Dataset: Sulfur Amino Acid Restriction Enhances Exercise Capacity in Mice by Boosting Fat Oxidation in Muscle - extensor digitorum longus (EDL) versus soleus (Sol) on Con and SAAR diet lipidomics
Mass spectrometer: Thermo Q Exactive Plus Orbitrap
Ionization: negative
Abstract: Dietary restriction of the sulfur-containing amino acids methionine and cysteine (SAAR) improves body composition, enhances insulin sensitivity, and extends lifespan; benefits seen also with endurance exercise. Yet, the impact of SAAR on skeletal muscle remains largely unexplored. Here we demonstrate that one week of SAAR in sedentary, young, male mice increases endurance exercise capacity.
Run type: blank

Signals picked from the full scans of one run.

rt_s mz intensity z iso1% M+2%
446 357.265 8.0e4 - - -
446 369.127 7.7e4 - - -
446 201.150 7.6e4 - - -
447 311.169 7.5e6 1 18 4
447 421.227 3.6e6 1 22 3
447 393.172 2.1e5 1 21 -
447 216.881 1.1e5 - - -
447 299.027 1.0e5 - - -
447 315.075 9.7e4 - - -
447 503.230 7.8e4 1 24 -
447 287.223 7.8e4 - - -
449 313.079 6.3e5 - - -
449 297.047 5.6e5 - - -
449 285.207 5.6e5 1 18 -
449 249.150 3.7e5 1 16 -
449 309.208 1.4e5 1 23 -
449 314.078 1.2e5 - - -
449 396.146 1.1e5 1 21 -
449 298.046 9.6e4 - - -
449 243.899 9.0e4 - - -
449 299.044 6.3e4 - - -
450 310.992 6.5e4 - - -
450 475.175 6.3e4 1 20 -
452 761.392 1.7e5 1 56 15
452 299.223 1.1e5 1 18 -
452 391.286 8.2e4 1 32 -
452 339.254 6.4e4 - - -
455 433.141 2.5e5 1 28 -
455 323.190 1.8e5 1 18 -
455 383.281 1.5e5 1 27 -
455 215.165 1.0e5 - - -
456 271.228 2.4e5 1 18 -
456 225.150 1.6e5 1 14 -
456 218.877 6.2e4 - - -
458 355.286 1.0e5 1 25 -
458 543.216 6.1e4 1 37 35
459 367.216 8.1e4 1 21 -
461 293.179 1.4e6 1 15 5
461 277.145 3.9e5 1 18 -
461 253.181 1.3e5 1 17 -
462 325.185 7.3e6 1 19 4
462 407.188 2.2e5 1 25 -
462 429.334 1.3e5 1 30 -
462 410.162 9.6e4 - - -
462 383.143 7.6e4 1 22 33
464 315.254 8.6e4 1 23 -
464 353.270 6.1e4 1 23 -
465 388.156 8.3e5 1 25 4
468 239.068 2.1e5 1 12 7
469 233.155 8.7e5 1 17 -
469 567.297 1.8e5 1 34 -
469 587.266 1.3e5 1 38 -
471 297.244 6.4e5 1 19 -
471 337.206 3.0e5 1 18 -
471 277.181 2.6e5 1 18 -
471 313.182 6.7e4 1 36 -
471 247.171 6.6e4 - - -
472 385.296 6.9e4 1 28 -
475 307.195 7.7e4 1 23 -
477 339.200 4.9e6 1 20 4
477 381.232 2.0e5 1 17 -
477 421.204 1.9e5 1 21 -
477 424.178 7.3e4 1 26 -
477 291.161 6.2e4 - - -
477 399.312 6.0e4 - - -
478 269.213 8.6e5 1 18 2
478 553.281 2.2e5 1 37 8
478 327.254 1.9e5 1 21 -
478 425.258 1.2e5 1 23 -
478 469.284 6.7e4 1 28 -
480 367.286 1.1e5 1 23 -
480 634.444 8.5e4 1 33 -
480 631.470 7.8e4 1 39 -
480 296.223 7.8e4 1 17 -
480 683.324 6.2e4 1 37 -
481 267.197 8.0e5 1 18 -
481 311.260 1.2e5 1 22 -
483 476.339 2.0e5 1 32 -
483 479.313 9.3e4 1 38 12
484 417.211 1.5e5 1 27 -
484 283.228 1.3e5 1 20 -
484 293.213 9.2e4 1 21 -
486 343.170 1.5e5 1 31 -
486 615.298 1.0e5 1 38 -
487 341.270 7.4e4 1 20 -
487 519.297 7.1e4 1 34 -
489 425.328 8.1e4 1 23 -
490 743.381 1.0e5 1 50 14
493 353.216 1.0e5 1 22 -
493 433.067 1.0e5 1 29 21
493 373.046 7.6e4 1 30 -
495 321.211 3.5e5 1 17 5
495 281.213 1.2e5 1 21 -
499 221.155 2.3e5 1 16 -
501 803.439 7.2e4 1 61 -
502 250.145 8.3e5 1 15 -
504 457.366 1.3e5 1 26 -
507 223.029 9.9e5 1 3 10
507 299.259 4.2e5 1 19 -
507 239.060 2.6e5 - - -
